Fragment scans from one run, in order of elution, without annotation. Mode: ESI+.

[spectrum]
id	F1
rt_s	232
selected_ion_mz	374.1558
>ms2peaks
113.0597	1
169.0860	1
176.0820	23
177.0857	4
374.1561	100

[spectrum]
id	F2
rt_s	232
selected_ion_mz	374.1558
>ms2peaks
109.1158	4
111.1515	4
123.1316	6
153.0359	4
157.0589	4
165.1898	4
169.1308	7
176.0797	15
257.1827	4
297.1740	17
311.0035	7
313.2392	3
314.2502	4
315.2415	3
323.2717	4
329.2014	12
339.2228	16
357.1645	100

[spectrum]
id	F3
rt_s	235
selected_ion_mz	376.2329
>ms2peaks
97.0715	12
99.1114	37
101.0880	4
109.1392	6
111.1029	5
113.0173	11
115.1412	8
141.1212	6
157.0575	55
169.0416	9
171.1525	6
195.1860	4
299.2939	8
313.1660	7
316.2284	5
331.1666	4
341.1354	39
359.2039	100

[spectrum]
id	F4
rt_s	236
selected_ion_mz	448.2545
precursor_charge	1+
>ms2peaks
97.0694	12
99.0489	12
109.0209	11
111.0651	12
113.0570	13
115.0307	18
123.0390	12
141.0680	11
157.0595	14
169.0532	25
204.0840	10
318.2600	33
371.0609	12
385.2299	9
413.2125	28
429.4208	10
430.3256	27
431.2491	100

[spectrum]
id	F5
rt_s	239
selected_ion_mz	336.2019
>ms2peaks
97.0782	11
111.1350	6
115.1397	5
123.1293	8
131.0821	4
137.0747	8
153.1655	5
164.1361	7
222.2520	11
262.2226	4
274.0946	4
276.1159	8
277.0622	5
278.2662	12
292.3182	4
301.2334	16
318.2402	100
319.1596	44

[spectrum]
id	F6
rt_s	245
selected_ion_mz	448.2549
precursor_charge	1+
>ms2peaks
97.1325	11
99.1346	16
109.0996	15
113.0165	12
115.0577	16
123.1328	14
141.0573	11
157.1099	19
169.1279	27
187.1214	8
318.2686	42
371.1616	13
392.1085	14
413.1759	32
429.3020	8
430.2601	33
431.2035	100
448.2609	46

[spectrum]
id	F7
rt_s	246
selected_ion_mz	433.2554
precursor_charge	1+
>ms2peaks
99.1334	14
111.1409	7
113.0587	8
115.1043	10
123.0182	14
127.1020	7
137.1546	8
157.0298	16
304.2878	11
357.2697	9
371.2599	8
374.2642	9
389.3037	8
398.4770	11
399.2288	20
415.3840	11
416.3370	37
417.2127	100

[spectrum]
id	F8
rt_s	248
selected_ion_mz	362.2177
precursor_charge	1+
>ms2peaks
97.0430	18
99.0572	21
101.1049	11
113.1222	23
115.1207	15
123.1155	14
139.1655	6
141.1792	10
157.1400	19
215.2190	7
232.1779	5
295.2139	4
299.2819	5
316.2293	5
326.2358	4
327.1846	11
344.2511	36
345.1796	100

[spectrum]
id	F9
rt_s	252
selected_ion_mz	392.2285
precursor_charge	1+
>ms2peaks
97.0342	16
99.0385	24
111.0752	11
113.0366	31
115.0774	14
123.0743	14
125.0742	8
127.1186	7
157.0692	30
171.1022	10
262.2265	15
329.2143	7
332.1966	12
341.2649	8
356.3183	10
357.1826	42
374.2932	72
375.1420	100

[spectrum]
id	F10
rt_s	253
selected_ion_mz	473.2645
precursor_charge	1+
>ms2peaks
122.9945	12
269.1069	14
282.9785	13
329.1647	14
341.2079	11
343.1333	24
385.2912	12
399.2445	13
409.0943	11
413.0354	19
415.1218	20
417.3295	10
427.3121	14
437.2550	19
438.3169	11
454.7126	45
455.3388	100
456.2832	72

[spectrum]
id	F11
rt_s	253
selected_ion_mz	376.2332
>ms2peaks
97.1079	15
99.0756	32
111.0788	7
113.1487	10
115.0511	8
123.1377	8
157.0268	42
169.0777	7
246.2353	6
298.9637	4
301.0465	4
313.3231	6
316.2403	5
331.2451	4
340.1606	4
341.2409	30
358.3063	29
359.2275	100

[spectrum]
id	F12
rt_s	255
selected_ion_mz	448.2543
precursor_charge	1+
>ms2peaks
97.0345	19
99.0555	18
111.0974	11
112.9661	15
115.0293	14
123.0486	13
125.0150	9
141.1090	13
157.0664	11
169.1466	27
204.1062	9
243.0765	10
318.1234	37
371.1733	14
392.1329	29
413.2348	29
430.3919	43
431.2259	100

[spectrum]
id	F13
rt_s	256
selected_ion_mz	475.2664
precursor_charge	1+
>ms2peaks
99.0971	4
111.1014	4
113.0013	12
123.0818	6
157.0212	8
169.1131	4
171.0970	4
181.1459	3
232.0841	4
346.2494	12
399.3216	8
401.2228	5
413.2214	3
416.2096	5
441.2119	24
457.4381	9
458.2942	13
459.2282	100

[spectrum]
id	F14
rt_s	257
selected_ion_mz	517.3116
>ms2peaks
253.2305	11
255.1295	16
313.1364	10
327.3200	11
385.3983	11
387.3323	32
419.0328	9
429.3774	13
441.3351	10
443.4875	16
457.2607	19
459.2852	30
471.3354	11
473.1686	10
481.4046	20
482.4033	27
499.3669	100
500.4147	69

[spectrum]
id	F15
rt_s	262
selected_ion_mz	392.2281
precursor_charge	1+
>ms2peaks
97.1289	19
99.1223	22
101.0821	10
111.1041	14
113.0366	22
115.1001	12
123.1320	10
149.0804	10
157.0562	28
262.2787	9
280.2457	9
329.2652	14
332.3504	13
341.2000	11
346.1007	12
357.1698	31
374.3078	72
375.2779	100

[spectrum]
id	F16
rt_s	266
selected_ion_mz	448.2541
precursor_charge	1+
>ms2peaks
97.0385	15
99.1145	16
101.1039	9
109.0583	11
113.0246	11
115.0790	15
123.0457	15
141.0871	15
157.0299	14
169.1710	28
318.2527	43
371.1825	14
391.0195	24
392.1215	75
413.2831	28
429.7134	13
430.3880	31
431.2192	100

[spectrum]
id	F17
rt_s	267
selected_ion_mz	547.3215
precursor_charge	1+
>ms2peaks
273.0983	8
357.2396	9
359.2915	9
403.1225	9
415.3940	9
417.2731	31
433.2478	7
449.1417	10
459.3932	9
473.2185	8
487.2090	19
489.1982	15
503.3957	8
511.2605	12
512.3182	21
528.4995	14
529.4316	100
530.3235	63

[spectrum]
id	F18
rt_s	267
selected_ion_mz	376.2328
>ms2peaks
97.1264	13
99.0523	34
101.1070	6
109.1456	5
111.0863	5
113.0743	9
123.1279	9
157.0514	53
169.1283	7
171.0847	6
201.2458	5
202.1625	6
299.1165	6
313.2635	5
316.2914	6
340.3971	5
341.2238	36
359.2310	100

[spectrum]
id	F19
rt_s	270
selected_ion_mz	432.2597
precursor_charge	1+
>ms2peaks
99.0122	5
113.0975	6
123.1433	3
127.1115	4
141.1259	3
157.0871	3
171.0447	4
227.1765	3
302.2088	6
355.1617	5
369.2716	4
381.3168	3
387.2379	16
396.3476	14
397.2251	14
413.3018	4
414.3839	20
415.2719	100

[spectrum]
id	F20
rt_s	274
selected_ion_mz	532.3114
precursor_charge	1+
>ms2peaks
97.0645	4
99.0433	3
123.0801	4
197.0783	4
263.9033	3
288.9096	27
300.9099	13
304.9038	12
306.9185	5
317.9119	8
322.9142	10
340.8399	3
347.9228	27
415.8578	12
431.8547	5
433.8737	4
474.8717	100
492.8821	22

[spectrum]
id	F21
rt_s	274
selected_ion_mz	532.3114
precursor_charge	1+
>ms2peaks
255.1426	9
343.2263	12
345.2911	8
403.1916	19
415.7645	7
419.1555	9
435.1558	12
445.2863	14
473.2523	24
473.9992	14
475.0128	26
489.3155	9
497.5010	8
498.2448	21
515.3047	100
516.2791	42
524.8435	53
527.4919	7

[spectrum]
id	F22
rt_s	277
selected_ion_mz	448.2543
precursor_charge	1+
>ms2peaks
97.1361	14
99.0404	21
101.0651	10
109.0322	13
111.0175	12
113.0876	14
115.0725	19
123.0507	15
141.1711	16
157.1194	15
169.0815	28
187.0534	10
318.2266	34
371.2791	11
413.3453	23
429.3475	12
430.3274	37
431.3039	100

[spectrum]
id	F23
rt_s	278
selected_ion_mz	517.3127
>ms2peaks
181.1066	9
255.2188	14
271.1824	11
327.3052	10
329.1817	13
385.3710	10
387.1580	31
419.0845	10
429.2447	15
440.3727	11
443.2932	12
457.1740	36
459.3705	26
473.4150	11
481.4030	19
482.4067	16
499.3222	100
500.3814	69

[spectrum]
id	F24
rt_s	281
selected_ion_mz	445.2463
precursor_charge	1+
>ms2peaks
123.1011	9
305.2854	7
315.1628	7
357.1516	18
369.2747	7
371.3105	10
381.3327	10
385.0880	18
387.2610	9
399.3802	11
400.3672	13
401.3073	10
409.3686	11
410.2439	11
427.2221	100
428.2573	80
429.1290	77
436.7314	40

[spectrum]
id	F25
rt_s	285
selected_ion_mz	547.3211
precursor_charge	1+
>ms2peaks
123.1600	9
343.1701	21
361.2016	8
399.2030	14
405.2175	9
417.3174	32
433.4485	8
459.2614	14
470.3285	8
487.3365	27
489.3145	18
501.4276	12
503.3736	13
511.4246	11
512.3979	19
528.6915	22
529.4860	100
530.3645	60

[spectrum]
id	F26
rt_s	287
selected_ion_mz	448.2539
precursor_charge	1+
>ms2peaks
97.1097	14
99.1298	18
113.0909	15
115.1286	21
123.1528	14
141.1556	14
157.1363	21
169.1202	30
187.1631	9
204.0656	12
318.2632	34
381.2907	9
385.3270	10
403.2700	12
413.3004	29
429.4672	12
430.4895	40
431.2680	100

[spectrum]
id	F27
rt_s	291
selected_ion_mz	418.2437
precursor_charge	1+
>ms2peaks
99.0279	13
111.0899	5
113.0147	6
123.1509	8
125.1415	4
139.1221	5
157.1090	11
227.1554	5
288.2153	4
341.1753	14
355.3541	8
358.3200	4
367.2504	4
373.3223	5
383.2673	27
399.7338	7
400.4481	17
401.3225	100

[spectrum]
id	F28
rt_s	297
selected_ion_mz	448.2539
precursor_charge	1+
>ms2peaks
97.0953	21
113.0868	20
115.0541	16
123.0794	16
137.1249	10
141.1485	17
157.2063	17
169.1242	33
301.2283	13
318.2212	52
354.2433	12
371.2752	18
385.0397	13
392.2573	14
403.3181	10
413.3440	21
429.4073	12
431.2559	100

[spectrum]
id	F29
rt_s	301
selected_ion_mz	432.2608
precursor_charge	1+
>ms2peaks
97.0596	4
99.0703	5
111.0305	4
113.1303	7
123.1152	4
127.0663	4
157.0617	4
169.0855	3
171.1026	4
302.1256	7
355.2720	5
376.1989	5
381.1996	5
387.2781	4
397.2942	11
414.3610	11
415.2029	100
415.8494	5

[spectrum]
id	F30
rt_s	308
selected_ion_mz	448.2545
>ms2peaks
99.0685	14
113.0927	13
115.0404	15
123.0343	16
127.1375	8
141.0597	15
157.0764	11
169.1356	18
187.2158	10
318.1597	24
371.1887	14
381.1675	8
393.1116	100
403.1685	8
412.9646	27
430.3854	41
431.2603	83
448.2611	44

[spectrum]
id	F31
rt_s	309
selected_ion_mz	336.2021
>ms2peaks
97.0689	8
99.1026	7
113.1087	11
123.0396	8
131.0767	6
204.1924	7
218.1720	8
222.2327	15
248.2321	6
276.1808	6
278.2880	7
285.2664	7
290.2669	9
294.2557	7
300.2581	14
301.1662	9
318.3124	100
319.2253	39

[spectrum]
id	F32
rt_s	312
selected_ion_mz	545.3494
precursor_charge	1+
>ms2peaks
255.1739	5
285.1913	5
355.1229	5
369.1691	5
372.4010	5
415.2844	16
457.4039	10
459.2472	5
469.3781	5
485.3964	7
487.3773	12
499.5219	7
509.3868	5
510.3403	22
527.2902	69
528.2861	37
537.0448	6
545.3500	100

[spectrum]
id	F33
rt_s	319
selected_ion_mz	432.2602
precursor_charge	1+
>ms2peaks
99.0575	5
113.1027	6
115.0571	4
123.0499	5
125.1135	4
127.0703	5
157.1707	4
169.1293	3
171.1095	4
302.2569	6
320.9740	4
355.2247	7
375.2402	7
376.1764	36
381.2308	5
397.1120	12
414.5079	19
415.2662	100

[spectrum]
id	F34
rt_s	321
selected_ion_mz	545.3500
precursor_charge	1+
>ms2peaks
255.1594	9
285.2403	9
297.1651	9
325.2683	10
371.2369	13
384.2628	11
415.1882	25
425.3562	10
447.2489	11
471.3391	13
484.6950	8
487.4313	16
492.3108	9
499.5249	15
509.3013	10
510.3883	21
527.3755	100
528.4168	77

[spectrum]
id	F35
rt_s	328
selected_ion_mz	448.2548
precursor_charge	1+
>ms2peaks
99.0259	17
109.0735	15
113.0730	12
115.0922	15
123.1220	17
141.0964	13
157.0762	13
169.0570	27
204.1429	10
290.2466	10
318.1961	28
371.3333	12
385.1987	10
403.2536	14
413.0910	36
429.4792	18
430.3935	56
431.2419	100

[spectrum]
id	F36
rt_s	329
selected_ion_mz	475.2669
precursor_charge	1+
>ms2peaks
99.1060	7
113.0485	10
123.0692	8
139.1620	4
157.1064	9
181.1668	5
232.2582	4
346.2183	14
399.2459	9
401.3011	4
416.2320	6
419.2589	4
420.2713	17
425.2503	5
441.2550	21
457.3983	11
458.4599	22
459.2844	100

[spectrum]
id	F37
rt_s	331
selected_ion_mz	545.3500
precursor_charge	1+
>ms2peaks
225.1449	16
227.2148	10
311.2627	9
347.1570	14
355.4310	14
357.2873	20
404.3501	9
415.3575	16
457.3988	10
485.2909	32
487.4041	42
499.3086	11
501.3666	11
510.3063	18
526.5147	13
527.5288	100
528.4191	71
537.4532	15

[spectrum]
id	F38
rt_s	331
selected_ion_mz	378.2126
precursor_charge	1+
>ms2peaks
97.0851	33
99.0816	52
101.1340	38
113.1081	33
115.0614	34
123.0859	17
131.0935	8
137.1452	13
141.0968	17
157.0418	22
171.1753	9
179.1289	8
181.1999	10
231.1938	10
248.1710	36
318.2974	18
360.2747	100
361.2492	50

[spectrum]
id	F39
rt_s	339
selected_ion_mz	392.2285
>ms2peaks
97.0917	15
99.0389	28
113.0334	25
115.1390	18
123.1129	12
149.0283	10
157.0719	32
169.0467	11
171.1525	12
262.2215	11
280.3061	11
329.2517	23
332.3636	12
356.3093	13
357.2070	46
373.3467	16
374.3781	100
375.2726	93

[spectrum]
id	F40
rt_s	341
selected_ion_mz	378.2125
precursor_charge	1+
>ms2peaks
95.1173	21
97.1341	42
99.1169	75
101.0786	38
111.0322	39
113.0409	47
115.1062	60
123.0377	34
141.0803	37
155.1345	15
157.1375	39
171.1148	18
248.1173	37
315.1720	15
318.0273	16
343.3147	18
360.2960	70
361.2216	100

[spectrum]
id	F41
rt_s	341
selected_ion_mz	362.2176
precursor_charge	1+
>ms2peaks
96.9954	12
99.1043	16
101.1193	13
111.0833	10
113.0502	13
115.1548	6
123.1345	14
157.1016	21
171.1259	5
181.0876	6
215.1469	4
260.1777	4
285.1031	5
302.2029	5
327.1409	6
344.3754	46
345.2809	100
362.2230	64

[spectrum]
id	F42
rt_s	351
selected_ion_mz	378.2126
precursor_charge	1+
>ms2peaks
85.1015	12
95.0882	13
97.0595	32
109.0839	11
111.1290	21
113.0420	48
115.1459	59
141.0797	35
157.0694	42
159.1420	18
181.1582	16
248.2470	30
318.2973	20
327.3128	11
342.2856	16
343.1648	30
360.3051	100
361.2713	66

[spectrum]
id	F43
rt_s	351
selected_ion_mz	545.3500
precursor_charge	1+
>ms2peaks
184.1523	10
225.1792	13
278.8604	10
329.1291	13
341.2062	16
357.2494	12
415.3037	33
457.2992	19
469.5539	11
485.1890	25
487.2735	31
499.3885	15
501.4112	11
509.3943	15
510.2805	24
526.4583	16
527.4589	100
528.3871	68

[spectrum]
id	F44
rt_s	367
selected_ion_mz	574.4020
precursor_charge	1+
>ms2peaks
313.2164	6
368.9696	7
383.2309	8
401.3411	8
444.4202	11
447.5219	6
479.3512	9
480.7405	6
481.4100	6
497.3658	13
499.3445	10
511.4076	8
514.6942	11
538.4374	10
539.3617	63
555.5724	16
556.4741	43
557.3502	100

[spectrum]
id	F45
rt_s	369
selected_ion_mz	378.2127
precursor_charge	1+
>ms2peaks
85.0576	16
99.0225	64
101.1285	26
113.0879	40
115.1333	53
123.0876	49
137.0698	15
141.1100	44
157.1277	34
159.1498	18
248.2245	60
318.1868	18
321.1747	17
322.1628	15
342.3714	28
343.2001	29
360.3341	100
361.1803	78

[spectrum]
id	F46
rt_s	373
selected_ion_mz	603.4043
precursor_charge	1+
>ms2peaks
401.2888	1
415.3264	2
417.3959	1
473.3019	3
503.3133	1
505.4508	2
515.4913	2
529.4705	1
543.3293	5
545.3552	100
557.3337	1
559.5104	2
567.3192	1
568.4448	2
585.3228	12
586.3394	4
594.9719	1

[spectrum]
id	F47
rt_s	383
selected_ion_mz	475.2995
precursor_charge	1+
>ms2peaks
113.0335	6
123.1133	6
157.1124	7
335.3243	27
346.2234	9
364.2018	5
399.2263	6
415.1631	7
416.3853	5
417.2235	6
419.2613	13
420.2588	48
429.4416	3
439.4356	3
441.2812	10
457.3350	15
458.2822	100
459.2514	72

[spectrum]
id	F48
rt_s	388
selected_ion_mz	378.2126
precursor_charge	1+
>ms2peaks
97.1360	45
99.0852	66
101.0973	35
113.1425	26
115.1374	41
123.0585	41
137.1581	16
141.1068	36
151.0328	11
157.0616	27
171.1308	17
248.1884	27
311.2715	15
318.2790	24
342.1705	16
343.2361	30
360.2589	100
361.2911	38

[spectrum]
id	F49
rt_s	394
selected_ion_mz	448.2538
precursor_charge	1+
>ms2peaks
99.1078	23
113.1242	15
115.1099	14
123.1035	18
157.1318	16
169.1711	28
187.2039	11
204.0829	14
289.2633	11
290.1657	19
318.2772	35
371.1712	12
403.3655	13
413.3413	21
429.4634	20
430.4117	58
431.2171	100
439.8551	11

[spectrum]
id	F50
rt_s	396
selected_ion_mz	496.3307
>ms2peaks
104.1025	8
105.1112	4
184.0829	26
185.0705	10
186.0578	6
476.3891	5
477.4193	55
478.3596	100
479.3326	3
496.3380	10

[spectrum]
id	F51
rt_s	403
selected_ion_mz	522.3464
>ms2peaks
125.0482	1
184.0632	73
185.0706	32
186.0591	21
462.1972	2
486.5508	1
502.3801	4
503.4960	13
504.3567	100
505.2220	4

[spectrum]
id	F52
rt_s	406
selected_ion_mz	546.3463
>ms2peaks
184.0785	32
185.0934	10
186.1048	3
526.4673	2
527.3991	100
528.3682	81
529.4190	10

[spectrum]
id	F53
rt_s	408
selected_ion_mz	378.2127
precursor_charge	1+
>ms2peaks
85.0334	18
95.1249	12
99.1234	65
101.0338	16
109.1455	12
111.1183	26
115.0295	36
123.0324	33
137.0643	13
141.1321	17
157.0779	31
230.9641	18
248.1407	46
318.2110	18
320.1208	14
343.1365	19
360.2461	100
361.2076	91

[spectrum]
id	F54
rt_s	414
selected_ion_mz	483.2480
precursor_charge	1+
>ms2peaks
104.1070	36
105.1101	2
124.9999	1
146.9821	23
184.0737	93
185.0773	5
258.1104	2
299.2588	2
337.2744	12
359.2565	2
405.2412	1
439.2224	3
464.3148	10
465.3191	3
483.2492	100

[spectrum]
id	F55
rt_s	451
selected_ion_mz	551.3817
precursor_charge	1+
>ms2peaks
104.1070	2
146.9821	96
272.2966	1
345.3284	1
346.3340	55
368.3158	6
491.3027	2
492.3083	100
551.3829	18

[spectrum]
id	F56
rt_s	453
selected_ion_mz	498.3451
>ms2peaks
184.2291	41
185.1340	13
186.1552	3
479.4287	100
480.2037	43

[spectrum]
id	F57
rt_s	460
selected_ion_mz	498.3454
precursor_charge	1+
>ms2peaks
104.1142	8
184.0930	27
185.0815	10
186.1322	5
478.5008	5
479.4054	68
480.3793	100

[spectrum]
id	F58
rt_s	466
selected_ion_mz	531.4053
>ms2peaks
184.0729	35
185.0657	12
186.0980	5
511.4059	5
512.4839	97
513.4208	100
514.0719	3
531.4122	18

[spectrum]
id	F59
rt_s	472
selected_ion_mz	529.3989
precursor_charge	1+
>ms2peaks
104.1070	39
105.1102	9
184.0737	100
185.0773	22
258.1112	2
347.3372	2
512.3926	10

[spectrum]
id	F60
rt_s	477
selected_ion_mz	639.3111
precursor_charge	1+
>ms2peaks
337.0241	3
338.0272	3
339.0295	2
393.0866	5
394.0905	8
395.0924	7
470.1192	2
471.1243	3
525.1823	2
526.1843	14
527.1870	32
581.2445	2
582.2466	26
583.2498	100
639.3125	16

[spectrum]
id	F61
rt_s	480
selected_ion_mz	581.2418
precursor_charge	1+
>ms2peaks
469.1375	1
470.1782	1
525.3578	100
526.1675	49
526.8980	1

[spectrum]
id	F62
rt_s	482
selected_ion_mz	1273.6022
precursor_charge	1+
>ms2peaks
114.8954	3
129.1215	3
167.1008	3
178.1639	3
251.0707	3
271.9980	3
337.0193	4
393.0832	10
439.9085	3
480.1708	3
525.1804	34
581.2430	100
637.3030	20
655.2614	4
747.9780	3
811.9057	3
822.4638	3
971.8395	3

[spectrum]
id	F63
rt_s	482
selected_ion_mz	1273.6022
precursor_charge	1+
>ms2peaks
469.1175	2
525.2021	11
581.2593	34
637.3295	100

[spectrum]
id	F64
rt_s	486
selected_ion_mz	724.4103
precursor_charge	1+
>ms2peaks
279.0888	33
293.3115	33
496.4866	31
539.4559	33
577.7834	34
594.3104	59
609.3016	37
664.5063	59
666.4271	37
675.5535	30
689.5191	55
690.6022	35
702.7412	41
705.6895	39
706.6257	91
707.5901	100
715.6276	59
716.3081	32

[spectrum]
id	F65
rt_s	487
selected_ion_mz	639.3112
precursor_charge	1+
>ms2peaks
337.0244	2
338.0268	3
339.0290	2
393.0868	4
394.0902	7
395.0919	7
470.1195	2
471.1247	2
525.1824	2
526.1842	14
527.1868	31
581.2444	1
582.2465	22
583.2496	100
639.3120	15

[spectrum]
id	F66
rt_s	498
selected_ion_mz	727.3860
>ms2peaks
123.0417	8
195.0988	5
211.7836	3
237.1097	5
253.1133	3
366.9825	3
369.1839	6
425.2136	4
426.7821	3
465.5660	3
557.1965	5
584.6199	3
613.2695	36
637.3431	3
648.7703	3
669.3307	100
720.8258	4
727.3856	29

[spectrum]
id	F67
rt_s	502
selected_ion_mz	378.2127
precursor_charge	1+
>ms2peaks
99.1142	8
101.1228	4
110.9586	7
113.0665	5
115.1021	5
123.1392	5
141.0932	4
157.1285	5
248.1284	7
290.3555	2
318.2803	4
319.2038	100
320.2545	5
334.2682	2
336.8929	2
343.2225	4
360.2008	14
361.1604	16

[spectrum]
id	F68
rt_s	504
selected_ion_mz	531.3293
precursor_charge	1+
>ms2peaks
123.0814	2
359.2050	2
402.4095	3
443.3760	1
455.4044	2
457.2954	1
469.2352	2
472.4142	2
473.3195	100
473.9780	5
487.4467	1
495.5347	1
496.5159	2
497.3635	9
513.4664	4
514.4778	11
515.3328	16

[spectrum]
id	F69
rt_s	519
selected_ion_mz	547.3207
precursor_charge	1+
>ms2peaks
361.3404	6
415.3358	6
417.2112	15
433.4035	10
447.3055	5
459.3048	11
485.3213	4
487.2983	24
489.3215	11
493.3381	5
501.3497	4
503.3616	8
511.3584	13
512.3781	10
528.4185	13
529.4281	100
530.3017	28
538.3518	9

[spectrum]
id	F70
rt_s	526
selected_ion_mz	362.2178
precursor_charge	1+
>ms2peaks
95.1263	5
97.0986	18
99.0561	25
111.1216	9
113.0479	17
115.1114	9
123.1361	8
157.1142	15
181.1554	9
215.2532	6
219.0537	6
232.2206	9
287.1079	7
302.1846	6
327.1843	9
343.3524	5
344.3261	32
345.1509	100

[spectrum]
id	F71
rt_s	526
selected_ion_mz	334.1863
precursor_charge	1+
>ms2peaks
97.0153	34
99.0041	22
109.0623	24
111.1301	17
113.0117	22
115.0638	29
123.0056	12
149.0489	14
167.1528	18
169.1823	28
171.1006	36
183.1361	15
204.1599	12
215.2360	14
298.1512	12
299.2004	14
316.1988	85
317.1758	100

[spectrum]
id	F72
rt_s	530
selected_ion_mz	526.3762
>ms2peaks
125.0724	2
184.1000	71
185.0809	29
186.0936	18
506.5170	4
507.4776	24
508.4633	100
509.4586	10

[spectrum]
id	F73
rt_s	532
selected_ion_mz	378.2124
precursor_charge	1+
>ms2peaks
97.0834	54
99.0374	58
101.0445	30
109.1401	15
111.1237	23
113.1144	36
115.1095	46
123.1400	29
141.1264	28
142.1486	17
155.1964	16
157.0533	44
248.0656	44
318.1442	27
332.3260	21
343.2357	46
360.2277	86
361.2379	100

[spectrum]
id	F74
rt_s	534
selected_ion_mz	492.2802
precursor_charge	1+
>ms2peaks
113.0381	11
123.1285	11
155.1534	7
157.1285	12
248.1371	8
319.1655	8
362.3442	34
404.4470	8
432.3025	26
434.3727	7
441.3700	7
445.2943	11
456.3585	12
457.2780	30
473.5210	39
474.5081	100
475.3162	56
483.6949	29

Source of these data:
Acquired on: LTQ Velos ETD
Run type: pooled QC
Method: LC-MS/MS lipidomics positive mode
Project: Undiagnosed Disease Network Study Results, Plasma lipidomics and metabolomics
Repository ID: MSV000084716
